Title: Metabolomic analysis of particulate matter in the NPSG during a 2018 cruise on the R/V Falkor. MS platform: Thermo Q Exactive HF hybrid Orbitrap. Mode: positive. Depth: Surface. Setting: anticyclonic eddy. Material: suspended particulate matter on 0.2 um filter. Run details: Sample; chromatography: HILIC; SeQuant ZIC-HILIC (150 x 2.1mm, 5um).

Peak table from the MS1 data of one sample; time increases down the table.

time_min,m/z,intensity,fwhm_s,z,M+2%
2.05,229.107,7.2e4,28,-,-
2.05,313.126,7.1e4,14,-,-
2.05,365.237,6.7e4,87,-,-
2.05,275.149,6.6e4,12,-,-
2.05,323.147,6.5e4,32,-,-
2.05,322.222,6.3e4,53,-,-
2.05,110.105,5.1e4,18,-,-
2.06,155.107,2.9e5,451,-,-
2.06,155.070,2.1e5,433,-,-
2.06,199.097,2.0e5,27,-,-
2.06,169.134,1.8e5,135,-,-
2.06,187.144,1.7e5,7,-,-
2.06,201.112,1.7e5,50,-,-
2.06,181.086,1.7e5,451,-,-
2.06,167.071,1.6e5,58,-,-
2.06,187.097,1.5e5,21,-,-
2.06,215.092,1.5e5,5,-,-
2.06,226.107,1.5e5,7,-,-
2.06,264.144,1.4e5,10,-,-
2.06,232.154,1.4e5,354,-,-
2.06,121.065,1.3e5,27,-,-
2.06,258.134,1.3e5,127,-,-
2.06,245.139,1.3e5,12,-,-
2.06,210.113,1.3e5,131,-,-
2.06,81.070,1.2e5,454,-,-
2.06,151.075,1.2e5,431,-,-
2.06,158.118,1.2e5,28,-,-
2.06,181.026,1.1e5,6,-,-
2.06,246.134,9.8e4,388,-,-
2.06,183.113,9.6e4,127,-,-
2.06,161.096,9.5e4,462,-,-
2.06,250.129,8.6e4,36,-,-
2.06,195.025,7.9e4,136,-,-
2.06,139.086,7.7e4,21,-,-
2.06,207.102,7.7e4,77,-,-
2.06,184.133,7.6e4,4,-,-
2.06,362.254,7.5e4,90,-,-
2.06,240.123,7.1e4,90,-,-
2.06,256.155,6.9e4,22,-,-
2.06,84.081,6.9e4,21,-,-
2.06,228.131,6.5e4,6,-,-
2.06,143.070,6.4e4,24,-,-
2.06,239.089,6.3e4,39,-,-
2.06,299.185,5.9e4,8,-,-
2.08,112.076,3.7e5,489,-,-
2.08,153.055,3.0e5,7,-,-
2.08,212.128,2.5e5,138,-,-
2.08,185.081,2.3e5,8,-,-
2.08,228.123,1.4e5,148,-,-
2.08,247.167,1.3e5,9,-,-
2.08,171.065,1.2e5,20,-,-
2.08,232.118,8.6e4,6,-,-
2.08,198.113,8.1e4,40,-,-
2.08,214.107,7.5e4,29,-,-
2.09,100.025,1.0e5,33,-,-
2.09,96.958,7.9e4,40,-,-
2.09,315.301,5.5e4,13,-,-
2.11,110.072,2.1e5,167,-,-
2.14,89.060,1.0e5,32,-,-
2.14,172.116,7.9e4,208,-,-
2.15,168.123,3.5e5,21,-,-
2.15,125.082,2.2e5,143,-,-
2.15,98.097,5.2e4,10,-,-
2.15,87.056,5.0e4,13,-,-
2.17,119.090,6.7e4,58,-,-
2.17,448.291,5.7e4,13,-,-
2.17,143.107,5.3e4,7,-,-
2.17,271.190,4.6e4,8,-,-
2.18,111.039,5.9e4,20,-,-
2.20,97.040,5.6e4,10,-,-
2.23,165.091,3.6e5,77,-,-
2.23,206.139,2.9e5,19,-,-
2.23,143.154,9.2e4,150,-,-
2.23,196.126,7.9e4,5,-,-
2.23,160.097,7.3e4,84,-,-
2.23,216.123,7.0e4,44,-,-
2.23,183.028,6.7e4,10,-,-
2.23,113.071,6.5e4,46,-,-
2.23,383.205,5.3e4,7,-,-
2.23,256.154,5.2e4,9,-,-
2.25,181.031,2.2e5,25,-,-
2.25,172.097,1.2e5,56,-,-
2.25,165.051,5.4e4,14,-,-
2.25,73.077,5.2e4,5,-,-
2.25,149.082,5.0e4,7,-,-
2.26,119.086,2.8e5,78,-,-
2.26,149.931,6.2e4,5,-,-
2.28,284.149,2.1e5,20,-,-
2.28,137.984,1.6e5,173,-,-
2.28,147.080,1.5e5,31,-,-
2.28,197.008,1.0e5,28,-,-
2.28,184.097,6.9e4,43,-,-
2.28,169.069,6.8e4,34,-,-
2.28,157.170,6.3e4,105,-,-
2.28,140.021,6.1e4,16,-,-
2.28,362.253,6.0e4,42,-,-
2.28,111.067,5.2e4,14,-,-
2.29,163.033,2.2e5,417,-,-
2.29,123.007,1.0e5,177,-,-
2.29,106.065,8.5e4,123,-,-
2.29,147.092,8.1e4,43,-,-
2.29,285.030,7.5e4,87,-,-
2.29,101.108,6.9e4,91,-,-
2.29,244.935,5.8e4,6,-,-
2.29,167.118,4.7e4,11,-,-
2.31,223.094,3.1e5,29,-,-
2.31,131.118,2.0e5,431,-,-
2.31,181.026,7.7e4,8,-,-
2.31,194.085,7.2e4,63,-,-
2.31,313.126,4.9e4,13,-,-
2.32,200.128,3.7e5,44,-,-
2.32,136.062,7.5e4,13,-,-
2.32,73.532,6.7e4,23,-,-
2.32,122.970,5.8e4,11,-,-
2.32,166.071,5.8e4,21,-,-
2.32,84.081,5.4e4,35,-,-
2.32,310.186,4.7e4,5,-,-
2.34,182.077,8.0e4,33,-,-
2.34,173.078,6.7e4,17,-,-
2.34,295.190,5.7e4,11,-,-
2.34,152.100,5.5e4,6,-,-
2.35,89.071,1.1e5,52,-,-
2.35,265.143,5.4e4,10,-,-
2.35,294.154,5.0e4,8,-,-
2.37,135.097,8.0e4,14,-,-
2.37,208.133,4.8e4,7,-,-
2.40,192.138,6.0e4,36,-,-
2.40,462.270,5.1e4,9,-,-
2.42,151.092,9.2e4,21,-,-
2.42,381.231,6.8e4,63,-,-
2.42,282.170,6.3e4,17,-,-
2.42,323.147,5.0e4,8,-,-
2.42,111.067,4.8e4,10,-,-
2.42,142.086,4.6e4,5,-,-
2.43,164.107,1.1e5,50,-,-
2.43,256.154,5.4e4,26,-,-
2.43,126.078,4.8e4,10,-,-
2.45,314.184,1.0e5,21,-,-
2.45,355.174,5.2e4,6,-,-
2.45,235.133,4.5e4,6,-,-
2.46,339.142,5.6e4,5,-,-
2.46,140.071,4.4e4,7,-,-
2.48,123.055,2.5e5,23,-,-
2.49,83.050,6.2e4,86,-,-
2.51,112.051,7.1e4,38,-,-
2.51,273.170,6.9e4,96,-,-
2.51,307.195,6.2e4,19,-,-
2.51,281.137,5.8e4,50,-,-
2.51,289.164,5.6e4,30,-,-
2.51,98.097,5.1e4,17,-,-
2.51,96.089,4.8e4,11,-,-
2.52,396.223,5.4e4,15,-,-
2.52,351.221,4.6e4,13,-,-
2.55,294.155,6.4e4,12,-,-
2.55,340.882,6.0e4,22,-,-
2.55,330.227,5.5e4,26,-,-
2.55,140.143,4.8e4,7,-,-
2.55,309.131,4.6e4,6,-,-
2.55,309.168,4.5e4,8,-,-
2.57,97.040,1.8e5,22,-,-
2.57,168.096,1.6e5,18,-,-
2.57,244.191,6.7e4,67,-,-
2.57,411.989,6.2e4,33,-,-
2.57,187.945,5.2e4,24,-,-
2.58,103.051,6.0e4,29,-,-
2.58,99.092,5.5e4,11,-,-
2.58,73.077,4.9e4,11,-,-
2.60,96.045,7.4e4,52,-,-
2.61,318.155,6.1e4,37,-,-
2.63,137.060,5.8e4,12,-,-
2.63,448.290,5.6e4,34,-,-
2.63,105.045,5.4e4,40,-,-
2.64,139.086,5.1e4,11,-,-
2.66,365.237,7.2e4,124,-,-
2.66,383.205,6.5e4,25,-,-
2.66,234.064,5.9e4,6,-,-
2.69,278.211,4.6e4,7,-,-
2.69,106.065,4.6e4,8,-,-
2.69,309.131,4.6e4,7,-,-
2.70,116.118,1.2e5,96,-,-
2.70,167.093,5.4e4,21,-,-
2.72,175.039,1.6e5,17,-,-
2.72,131.075,8.0e4,18,-,-
2.74,259.118,5.2e4,9,-,-
2.74,406.280,4.9e4,9,-,-
2.74,397.183,4.8e4,8,-,-
2.74,239.089,4.7e4,9,-,-
2.75,188.128,2.6e5,84,-,-
2.75,124.112,8.0e4,52,-,-
2.75,148.097,6.4e4,21,-,-
2.75,313.126,5.7e4,12,-,-
2.75,310.186,5.3e4,23,-,-
2.75,345.190,4.9e4,6,-,-
2.75,323.147,4.2e4,7,-,-
2.77,139.086,5.7e4,24,-,-
2.77,169.069,5.3e4,9,-,-
2.77,331.175,5.3e4,25,-,-
2.77,243.207,5.3e4,8,-,-
2.77,140.079,4.7e4,9,-,-
2.78,319.195,6.7e4,29,-,-
